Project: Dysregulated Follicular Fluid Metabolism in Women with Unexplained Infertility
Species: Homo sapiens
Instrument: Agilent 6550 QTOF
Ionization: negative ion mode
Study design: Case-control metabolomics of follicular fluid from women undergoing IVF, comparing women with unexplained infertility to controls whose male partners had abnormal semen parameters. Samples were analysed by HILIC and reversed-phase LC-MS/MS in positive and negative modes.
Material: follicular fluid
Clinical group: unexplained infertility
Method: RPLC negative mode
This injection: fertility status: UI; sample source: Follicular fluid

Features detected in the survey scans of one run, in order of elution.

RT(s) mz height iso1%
290 451.0004 6.0e2 -
290 296.9451 5.6e2 -
290 403.1987 5.3e2 -
290 175.8369 4.5e2 -
290 300.8233 4.0e2 -
291 400.9911 9.3e2 -
291 378.9970 7.9e2 -
291 461.0007 6.1e2 -
291 188.9935 5.3e2 -
291 475.0013 4.8e2 -
291 148.9444 3.9e2 -
291 305.9398 3.8e2 -
292 153.8642 4.7e3 -
292 401.1900 2.0e3 -
292 163.8374 1.9e3 -
292 339.1597 1.7e3 -
292 176.8323 1.6e3 -
292 258.9159 8.5e2 -
292 127.8664 6.7e2 -
292 353.1454 4.6e2 -
292 163.9836 3.9e2 -
292 303.9429 3.4e2 -
295 410.9935 9.2e2 -
295 382.9941 8.5e2 -
295 422.9941 8.1e2 -
295 406.9955 6.6e2 -
295 250.9863 6.5e2 -
295 178.8366 5.9e2 -
295 466.9953 5.8e2 -
295 255.0723 5.5e2 -
295 202.7970 5.3e2 -
295 281.0567 5.1e2 -
295 169.0071 5.1e2 -
295 110.9020 5.0e2 -
295 173.8352 4.4e2 -
295 497.0065 3.9e2 -
297 318.9922 1.4e3 -
297 350.9873 9.7e2 -
297 174.9183 9.4e2 -
297 320.9892 9.2e2 -
